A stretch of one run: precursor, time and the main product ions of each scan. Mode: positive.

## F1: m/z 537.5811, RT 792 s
282.304	100
299.338	15
281.317	15
403.191	13
283.316	8
203.090	6
159.017	6
535.411	5
111.091	5
248.125	5
256.278	5
323.177	5
537.585	5
289.026	5
123.055	4
276.794	4
338.279	4
404.214	4
415.200	4
225.091	4
205.213	4
157.067	4
215.131	4
197.128	4
233.058	4
425.233	4
153.080	4
266.982	4
375.194	4
535.273	4
195.112	3
392.165	3
426.182	3
210.135	3
265.128	3
366.209	3

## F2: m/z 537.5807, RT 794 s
282.303	100
281.316	24
299.332	23
283.314	13
403.212	7
283.286	6
507.249	6
486.358	6
193.104	6
134.120	6
501.294	6
337.146	5
535.383	5
205.130	5
252.046	5
479.304	5
325.102	5
269.264	5
191.042	5
254.025	5
195.090	5
312.047	5
189.073	4
285.073	4
369.319	4
476.424	4
223.120	4
377.140	4
377.256	4
145.040	4
316.185	4
404.184	4
520.120	4
175.045	4
253.109	4
95.093	4

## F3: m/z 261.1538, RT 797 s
261.156	100
175.105	9
148.104	7
164.098	6

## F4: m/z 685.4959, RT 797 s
685.492	100
682.334	9
683.504	8
683.442	7
683.687	7
243.046	7
387.146	7
149.057	7
557.343	6
137.070	6
262.092	6
558.213	5
191.051	5
234.105	5
205.068	5
312.330	5
279.002	5
616.519	5
211.115	5
303.107	5
355.105	5
395.256	5
283.180	5
511.471	5
559.583	5
131.016	5
217.099	5
325.111	5
377.069	5
388.713	5
399.291	5
515.347	5
551.089	5
266.142	5
275.133	5
317.140	5

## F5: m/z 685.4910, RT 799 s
685.499	100
359.055	7
683.323	6
123.054	6
682.339	5
325.093	5
591.361	5
400.101	5
341.059	5
211.108	5
344.188	5
353.224	5
269.018	5
665.516	5
204.135	5
155.095	5
577.187	5
165.010	5
496.210	5
298.052	4
496.341	4
241.195	4
151.163	4
168.068	4
159.017	4
313.083	4
434.105	4
475.049	4
651.489	4
351.197	4
647.527	4
381.287	4
399.247	4
514.444	4
221.128	4
312.135	4

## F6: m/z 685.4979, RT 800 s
685.497	100
682.344	6
497.317	5
485.124	4
440.260	4
243.034	4
209.093	3
496.329	3
225.067	3
308.976	3
292.223	3
360.062	3
423.299	3
609.450	3
552.373	3
125.073	3
510.286	3
665.503	3
327.004	3
285.112	3
283.142	2
554.384	2
182.222	2
263.191	2
327.116	2
361.286	2
413.081	2
291.252	2
187.168	2
339.046	2
405.236	2
124.099	2
167.122	2
308.248	2
237.133	2
355.112	2

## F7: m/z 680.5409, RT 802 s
495.309	100
607.444	92
551.377	86
663.512	45
552.376	38
608.449	34
664.506	31
496.316	30
439.242	18
665.521	8
440.254	7
465.291	6
677.442	6
677.541	6
441.281	5
497.289	5
649.430	5
101.074	5
459.243	5
553.381	5
374.829	5
254.027	5
644.187	5
678.463	5
678.516	4
609.465	4
233.099	4
233.133	4
351.032	4
284.110	4
337.132	4
169.098	4
677.497	4
570.251	4
607.699	4
677.300	4

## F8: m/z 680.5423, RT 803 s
551.377	100
495.310	90
607.444	71
552.379	44
496.313	38
663.513	37
439.242	28
608.445	16
664.512	13
440.245	7
383.176	6
497.323	6
609.446	6
553.396	5
173.101	5
610.454	5
677.468	4
678.554	3
495.248	3
363.194	3
228.147	3
665.539	3
407.090	3
515.283	3
215.089	3
171.114	3
442.060	3
507.320	3
387.237	3
417.291	2
199.160	2
495.211	2
680.533	2
303.045	2
384.170	2
565.482	2

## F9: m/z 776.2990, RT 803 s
355.101	100
299.088	50
359.060	42
356.104	32
371.136	28
223.083	26
285.035	22
429.128	19
357.098	19
360.062	18
225.062	16
373.122	13
341.047	12
281.077	11
300.091	10
167.071	10
361.058	8
301.080	8
287.029	7
303.043	7
297.111	7
430.118	7
267.028	7
431.121	6
445.160	6
416.080	6
149.059	6
224.086	6
269.000	5
342.047	5
286.037	5
358.100	5
372.135	5
415.064	4
305.058	4
447.140	4

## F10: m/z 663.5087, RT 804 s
495.314	100
551.377	71
496.309	42
439.245	37
607.446	34
552.382	31
440.249	15
608.453	10
383.172	10
323.211	8
488.342	7
218.147	7
267.148	7
261.061	7
660.414	7
363.184	7
327.161	6
134.101	6
387.063	6
328.110	6
137.078	6
489.292	6
661.667	6
287.083	6
384.023	6
262.087	6
227.142	6
101.082	6
375.234	6
403.295	5
157.085	5
433.216	5
447.189	5
450.224	5
261.148	5
498.330	5

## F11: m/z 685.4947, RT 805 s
685.495	100
609.452	2
552.383	2
665.527	1
608.443	1
496.314	1
553.363	1
495.313	1
497.314	1
328.038	1
217.995	1
253.129	1
553.397	1
298.141	1
109.110	1
334.045	1
343.118	1
439.233	1
607.323	1
227.152	1

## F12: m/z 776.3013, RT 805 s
355.102	100
299.088	50
359.061	49
223.083	36
356.102	27
371.132	25
285.034	21
429.128	20
357.100	17
225.062	14
300.089	13
373.124	13
360.063	13
167.072	12
297.109	11
445.164	10
430.130	9
303.049	8
224.085	8
361.058	7
341.048	7
301.086	7
415.064	6
281.075	6
372.137	6
149.057	5
431.130	5
287.037	4
342.043	4
374.117	4
298.107	3
267.027	3
343.050	3
239.114	3
286.034	3
446.167	3

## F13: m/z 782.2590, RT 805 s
782.259	100
357.101	62
355.097	51
361.059	41
356.103	35
299.088	31
223.082	28
287.034	28
300.095	28
431.125	27
225.068	22
285.037	21
301.088	18
360.058	18
374.133	18
358.101	18
359.060	17
359.101	17
373.136	16
343.045	15
375.109	15
372.137	14
286.037	13
224.081	13
226.063	12
432.127	11
363.065	9
430.130	9
371.135	9
376.109	9
344.055	8
341.054	8
448.160	8
362.052	7
298.105	7
417.076	6

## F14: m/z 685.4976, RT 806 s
685.497	100
497.307	2
553.381	2
552.376	1
609.441	1
496.312	1
299.084	1
440.236	1
551.384	1
495.303	1
608.447	1
593.347	1
440.270	1
385.187	1
441.249	1
665.501	1
664.520	1
610.463	1
682.348	1
173.094	1

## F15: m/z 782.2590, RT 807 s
782.256	100
356.104	50
357.103	48
301.083	41
355.099	36
361.060	30
358.094	28
299.095	24
300.096	21
341.043	20
225.069	19
223.078	19
374.127	18
431.121	16
283.069	16
286.030	16
360.061	16
359.109	15
167.071	15
297.108	15
371.123	14
373.136	13
302.097	12
285.038	12
124.095	12
224.089	11
448.161	11
430.122	11
420.074	10
463.151	10
551.375	9
375.101	9
359.064	9
375.136	9
305.049	9
779.583	9

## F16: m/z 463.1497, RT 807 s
191.096	100
327.122	57
227.041	13
463.154	12
353.092	12
328.124	10
220.109	8
293.162	8
181.005	8
111.971	8
192.088	7
241.056	7
151.125	7
425.067	7
217.071	7
266.116	7
407.217	7
425.222	7
269.045	6
460.292	6
283.158	6
461.292	6
117.110	6
410.167	6
297.113	6
403.324	6
156.957	6
286.092	6
291.098	6
251.268	6
319.194	6
259.062	5
346.192	5
152.086	5
174.058	5
232.073	5

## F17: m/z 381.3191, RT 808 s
381.319	100
291.196	86
336.253	57
234.131	44
180.113	26
279.198	23
112.085	16
206.137	14
235.136	14
295.219	11
336.215	11
166.028	10
179.092	10
292.201	10
265.168	9
149.072	9
276.188	9
110.068	9
103.122	8
133.078	8
264.162	8
152.081	8
205.099	8
177.052	8
178.136	8
223.124	8
121.069	7
162.107	7
203.124	7
275.735	7
208.145	7
208.117	7
141.143	7
267.138	7
225.208	7
245.150	7

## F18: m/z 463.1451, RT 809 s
191.094	100
327.122	54
328.128	20
463.149	18
157.077	13
192.102	10
176.082	9
227.045	8
98.933	7
201.132	7
380.381	7
327.072	6
282.098	6
280.242	6
255.145	6
137.040	6
190.135	6
249.168	6
173.054	6
375.282	6
333.145	5
403.093	5
324.195	5
99.851	5
419.234	5
172.976	5
390.241	5
223.152	4
144.084	4
335.201	4
145.013	4
178.100	4
183.228	4
313.200	4
256.087	4
247.034	4

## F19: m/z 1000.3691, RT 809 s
355.101	100
359.059	40
356.103	38
371.133	31
429.124	31
357.100	29
299.090	24
373.120	19
285.037	18
223.080	16
372.135	15
360.059	15
430.127	13
445.160	12
300.088	11
446.156	11
503.151	10
431.127	9
361.055	9
447.161	8
225.062	8
281.077	7
374.141	6
341.050	6
297.110	5
224.081	5
167.067	5
209.040	5
363.049	5
301.092	5
374.116	4
239.111	4
415.057	4
358.100	4
267.030	4
269.002	3

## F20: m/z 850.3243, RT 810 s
355.101	100
356.104	41
223.081	24
371.136	21
357.104	16
299.091	15
429.131	15
373.124	14
285.043	14
359.062	13
167.073	12
301.117	12
341.049	11
359.043	10
372.114	9
371.083	9
286.025	8
133.002	8
269.008	8
109.119	8
300.097	8
357.177	8
361.058	8
354.279	7
301.054	7
847.291	7
374.106	6
463.146	6
309.162	6
353.044	6
429.092	6
164.091	6
431.103	6
225.076	6
373.248	6
386.194	6

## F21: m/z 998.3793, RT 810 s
371.138	100
355.102	93
359.062	63
429.132	49
299.091	45
356.110	42
445.163	28
223.082	24
357.107	20
430.131	19
297.111	18
373.121	16
372.129	16
360.061	15
300.085	13
225.067	12
431.124	12
285.032	9
446.175	9
341.040	9
167.069	9
374.118	9
239.121	8
415.056	8
447.173	7
361.057	6
298.114	6
438.303	5
358.089	5
299.217	5
149.050	5
558.260	5
281.075	5
304.066	5
282.077	5
286.049	5

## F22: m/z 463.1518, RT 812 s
191.093	100
327.121	44
328.126	20
418.208	8
192.096	8
425.227	7
353.110	5
255.016	5
175.062	5
131.044	4
193.108	4
403.123	4
117.047	4
253.191	4
251.159	4
133.082	4
217.071	4
355.165	4
385.233	4
209.114	4
137.147	4
145.087	4
358.148	4
420.386	4
251.108	3
149.031	3
208.042	3
269.166	3
403.279	3
429.156	3
175.806	3
259.192	3
332.275	3
230.117	3
269.096	3
277.156	3

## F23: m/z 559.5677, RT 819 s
559.566	100
173.092	12
557.489	9
515.368	8
500.056	6
347.210	6
110.106	6
295.097	5
125.067	5
197.158	5
125.054	5
225.138	5
115.089	5
220.055	5
444.302	5
502.290	5
262.181	5
357.229	5
360.153	5
131.021	5
406.117	5
318.208	5
339.152	5
143.057	5
203.152	5
147.013	4
214.060	4
231.123	4
499.021	4
237.021	4
169.088	4
251.153	4
380.141	4

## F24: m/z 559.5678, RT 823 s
559.571	100
557.491	10
165.080	9
427.252	8
255.002	7
514.294	7
204.202	6
187.046	6
232.908	6
444.118	6
362.955	6
221.012	6
285.149	6
353.040	6
188.137	6
557.534	6
122.963	6
234.121	6
313.244	6
500.337	6
104.998	5
524.169	5
98.102	5
332.048	5
191.090	5
215.042	5
269.003	5
557.358	5
209.098	5
425.219	5
208.124	5
432.138	5

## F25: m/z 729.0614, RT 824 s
729.063	100
727.536	29
463.155	26
389.279	22
726.224	22
523.118	22
175.148	17
685.511	14
464.155	14
248.012	14
381.402	14
253.136	14
704.522	14
310.051	13
661.085	13
335.069	13
186.139	12
326.096	12
140.059	12
471.155	12
515.983	12
727.456	12
244.187	11
489.081	11
727.133	11
349.999	11
725.622	11
352.196	11
173.090	11
300.099	10
693.385	10
325.172	10
686.514	10
718.596	10
224.148	10
315.291	10

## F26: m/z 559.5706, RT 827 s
559.569	100
141.174	10
95.097	10
315.218	10
133.994	9
503.462	8
557.499	8
281.123	8
187.086	8
381.219	8
292.910	7
242.997	7
281.158	7
145.039	7
277.247	7
353.063	7
363.068	7
539.389	7
238.058	7
305.127	7
171.143	6
551.526	6
422.132	6
382.309	6
237.122	6
254.021	6
486.144	6
269.109	6
516.353	6
521.267	6
213.137	6
251.047	6
409.217	6
169.101	6
269.156	6
327.111	6

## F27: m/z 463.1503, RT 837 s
191.094	100
327.124	51
192.097	12
207.168	8
227.051	6
198.031	5
165.022	5
460.433	5
133.001	4
309.109	4
100.963	4
217.075	4
160.048	4
135.010	3
161.035	3
405.097	3
228.031	3
149.035	3
189.099	3
254.031	3
328.148	3
259.120	3
208.177	3
230.102	3
180.998	3
425.214	3
300.101	3
223.145	3
329.125	3
461.456	3
241.024	3
328.128	3
254.995	3
396.023	3
201.069	2
193.098	2

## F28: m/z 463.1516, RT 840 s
191.091	100
327.122	88
328.125	29
132.996	13
207.170	13
325.063	12
158.976	9
208.176	8
461.309	8
226.967	7
194.989	7
259.153	7
201.046	7
185.002	6
199.008	6
227.040	6
431.355	6
231.124	6
398.238	6
167.081	6
425.219	5
164.941	5
217.080	5
282.128	5
207.199	5
221.046	5
293.165	5
220.119	5
395.041	5
131.020	5
229.020	5
176.081	4
207.112	4
267.141	4
310.045	4
331.220	4

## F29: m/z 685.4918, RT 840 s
685.492	100
216.941	25
218.936	13
226.970	12
175.048	10
298.018	10
266.985	10
423.160	9
178.024	9
342.887	8
304.111	8
248.013	8
403.114	8
208.910	8
683.504	8
344.269	8
256.980	7
425.227	7
285.033	7
293.004	7
453.026	7
226.031	7
225.055	7
158.975	7
181.068	7
369.039	7
683.413	7
251.057	7
343.978	7
349.104	7
293.072	6
537.254	6
313.061	6
135.003	6
192.038	6
253.044	6

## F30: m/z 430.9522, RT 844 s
158.977	100
226.974	37
161.035	7
123.091	7
205.103	7
429.325	7
137.086	7
162.070	7
429.356	7
295.171	6
359.206	6
236.067	6
170.057	5
183.142	5
189.032	5
147.020	5
233.099	5
226.059	4
161.140	4
345.192	4
359.242	4
273.189	4
303.094	4
342.122	4
371.196	4
386.317	4
233.013	4
247.071	4
264.154	4
280.114	4
428.398	4
170.981	4

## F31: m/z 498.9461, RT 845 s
226.971	100
158.977	81
451.305	17
497.427	12
248.010	12
124.059	8
261.153	8
175.050	7
165.018	7
216.940	7
180.144	7
233.997	7
162.064	6
205.109	6
206.098	6
433.295	6
176.084	6
206.915	6
227.053	6
237.138	6
101.082	6
181.173	5
216.108	5
305.040	5
177.998	5
159.010	5
211.206	5
249.011	5
293.009	5
302.040	5
220.105	5
497.259	5
293.235	5
299.087	5
131.012	5
281.154	5

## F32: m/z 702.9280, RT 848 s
226.971	100
158.977	28
362.959	17
294.964	7
430.947	5
227.977	3

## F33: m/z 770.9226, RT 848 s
226.971	100
362.958	25
430.950	15
158.977	14
294.968	5
227.974	5
498.939	3

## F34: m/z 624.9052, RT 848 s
622.084	100
226.971	25
216.941	19
623.093	16
158.979	11
540.047	7
478.030	7
218.942	6
394.006	4
558.072	3
476.031	3
541.036	2
352.926	2

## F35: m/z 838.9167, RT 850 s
226.971	100
362.960	47
430.950	41
158.977	11
498.946	9
294.967	8
363.962	5
566.938	5
227.971	3
431.958	2
634.933	2

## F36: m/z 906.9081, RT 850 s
226.971	100
430.952	52
362.959	50
498.946	15
566.941	13
158.978	11
294.966	11
227.974	6
431.956	5
634.944	3
702.932	3
363.973	3
432.958	3
770.926	2
200.971	2

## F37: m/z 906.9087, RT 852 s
226.972	100
362.958	64
430.953	61
498.947	20
566.937	15
158.976	12
294.964	11
363.964	5
634.934	5
227.982	4
431.954	3
702.925	3

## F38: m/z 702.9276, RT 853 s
226.972	100
158.978	22
362.962	16
294.965	7
430.956	6
563.560	5
227.974	4

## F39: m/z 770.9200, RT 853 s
226.972	100
362.960	21
158.978	16
430.958	14
294.964	6
227.972	3
498.950	2

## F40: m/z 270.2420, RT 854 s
225.180	100
168.116	60
207.165	23
226.181	19
169.099	18
226.163	16
179.133	14
225.145	14
140.120	13
138.105	11
167.135	11
224.141	11
230.166	10
148.100	9
210.119	9
97.087	8
178.164	8
226.264	7
241.163	7
254.301	7
225.217	7
98.070	7
211.139	6
162.055	6
123.106	6
140.083	6
120.092	6
126.097	5
227.141	5
172.107	5
122.103	5
148.084	5
212.144	5
268.193	5
127.107	5
141.116	5

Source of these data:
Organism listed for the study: Colostethus panamansis
Acquired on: maXis
Extract: ethyl acetate
Medium: R2A broth
Setting: dorsal skin
Project: 3D molecular cartography of the Panamanian rocket frog Colostethus panamansis (Dendrobatidae)
Repository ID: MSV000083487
